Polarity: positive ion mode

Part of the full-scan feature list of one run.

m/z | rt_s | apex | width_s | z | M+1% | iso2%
130.158 | 218 | 9.6e0 | 4 | - | - | -
154.991 | 218 | 7.3e0 | 3 | - | - | -
117.935 | 218 | 7.1e0 | 5 | - | - | -
149.957 | 219 | 5.1e0 | 4 | - | - | -
449.101 | 220 | 2.7e1 | 5 | - | - | -
159.966 | 220 | 9.6e0 | 10 | - | - | -
142.963 | 221 | 5.5e0 | 4 | - | - | -
391.145 | 221 | 3.0e0 | 6 | - | - | -
221.073 | 222 | 6.9e0 | 4 | - | - | -
401.160 | 222 | 2.1e1 | 4 | - | - | -
117.932 | 222 | 1.0e1 | 2 | - | - | -
115.966 | 223 | 1.8e1 | 3 | - | - | -
117.961 | 223 | 6.1e0 | 4 | - | - | -
236.942 | 223 | 5.1e0 | 4 | - | - | -
521.297 | 223 | 2.0e0 | 4 | - | - | -
459.272 | 224 | 9.1e0 | 3 | - | - | -
130.016 | 224 | 6.1e0 | 5 | - | - | -
100.014 | 224 | 5.1e0 | 7 | - | - | -
111.024 | 225 | 2.3e1 | 5 | - | - | -
470.233 | 225 | 2.0e0 | 4 | - | - | -
172.996 | 225 | 2.0e0 | 3 | - | - | -
100.510 | 225 | 1.2e1 | 2 | - | - | -
102.015 | 225 | 4.1e0 | 5 | - | - | -
158.001 | 226 | 1.2e1 | 7 | - | - | -
138.987 | 226 | 2.0e0 | 5 | - | - | -
186.960 | 226 | 3.0e1 | 20 | - | - | -
209.123 | 226 | 3.0e0 | 5 | - | - | -
184.990 | 227 | 5.1e0 | 4 | - | - | -
129.044 | 227 | 2.0e0 | 4 | - | - | -
643.382 | 227 | 2.0e0 | 3 | - | - | -
338.557 | 228 | 2.1e1 | 3 | - | - | -
406.165 | 228 | 1.6e1 | 5 | - | - | -
724.066 | 228 | 1.2e1 | 4 | - | - | -
114.979 | 228 | 1.2e1 | 5 | - | - | -
1183.306 | 228 | 6.1e0 | 4 | - | - | -
147.964 | 228 | 2.0e0 | 5 | - | - | -
603.151 | 228 | 2.1e1 | 4 | - | - | -
112.018 | 229 | 1.3e1 | 6 | - | - | -
158.010 | 230 | 1.2e1 | 4 | - | - | -
629.124 | 230 | 5.1e0 | 5 | - | - | -
608.611 | 231 | 1.4e1 | 4 | - | - | -
130.010 | 231 | 4.1e0 | 2 | - | - | -
1161.302 | 231 | 3.3e1 | 2 | - | - | -
603.135 | 231 | 3.0e1 | 3 | - | - | -
339.048 | 231 | 9.2e0 | 5 | - | - | -
548.136 | 232 | 9.1e0 | 5 | - | - | -
610.616 | 232 | 6.1e0 | 4 | - | - | -
619.100 | 232 | 1.4e1 | 4 | - | - | -
773.224 | 233 | 1.1e1 | 4 | - | - | -
445.128 | 233 | 7.5e0 | 5 | - | - | -
117.940 | 234 | 7.8e0 | 7 | - | - | -
725.096 | 234 | 6.1e0 | 4 | - | - | -
644.170 | 235 | 2.7e1 | 4 | - | - | -
545.039 | 235 | 2.4e1 | 5 | - | - | -
633.142 | 235 | 3.5e1 | 3 | - | - | -
659.147 | 236 | 9.5e0 | 3 | - | - | -
516.155 | 236 | 1.5e1 | 3 | - | - | -
110.024 | 237 | 1.1e1 | 3 | - | - | -
114.969 | 238 | 1.4e1 | 4 | - | - | -
111.989 | 238 | 1.2e1 | 7 | - | - | -
102.018 | 238 | 5.1e0 | 3 | - | - | -
186.956 | 239 | 2.6e1 | 4 | - | - | -
432.004 | 239 | 2.0e1 | 4 | - | - | -
110.020 | 239 | 1.1e1 | 8 | - | - | -
100.512 | 239 | 8.2e0 | 8 | - | - | -
394.191 | 239 | 4.1e0 | 4 | - | - | -
597.152 | 239 | 1.0e1 | 2 | - | - | -
182.982 | 240 | 9.1e0 | 4 | - | - | -
726.021 | 241 | 1.4e1 | 4 | - | - | -
207.142 | 241 | 9.1e0 | 3 | - | - | -
102.014 | 241 | 5.6e0 | 4 | - | - | -
209.158 | 242 | 2.8e1 | 3 | - | - | -
159.972 | 242 | 1.1e1 | 5 | - | - | -
112.966 | 242 | 9.1e0 | 3 | - | - | -
114.982 | 242 | 6.1e0 | 5 | - | - | -
145.935 | 243 | 9.1e0 | 7 | - | - | -
587.142 | 244 | 1.6e1 | 4 | - | - | -
111.021 | 245 | 3.0e1 | 38 | - | - | -
100.508 | 246 | 9.1e0 | 11 | - | - | -
112.018 | 246 | 1.5e1 | 7 | - | - | -
145.939 | 247 | 1.2e1 | 2 | - | - | -
431.109 | 247 | 2.5e1 | 3 | - | - | -
151.038 | 247 | 1.9e1 | 2 | - | - | -
102.029 | 248 | 4.1e0 | 3 | - | - | -
330.555 | 249 | 2.4e1 | 4 | - | - | -
774.212 | 249 | 2.0e1 | 2 | - | - | -
592.118 | 249 | 3.2e1 | 3 | - | - | -
567.798 | 249 | 1.9e1 | 3 | - | - | -
187.962 | 249 | 4.1e0 | 4 | - | - | -
593.123 | 250 | 2.1e1 | 3 | - | - | -
666.100 | 250 | 6.2e0 | 4 | - | - | -
111.981 | 251 | 1.8e1 | 8 | - | - | -
337.063 | 252 | 2.6e1 | 6 | - | - | -
130.009 | 252 | 5.4e0 | 8 | - | - | -
112.020 | 252 | 1.6e1 | 2 | - | - | -
138.975 | 252 | 3.0e0 | 4 | - | - | -
111.986 | 253 | 1.2e1 | 6 | - | - | -
102.087 | 253 | 5.1e0 | 4 | - | - | -
139.019 | 254 | 4.1e0 | 4 | - | - | -
140.966 | 254 | 4.1e0 | 6 | - | - | -
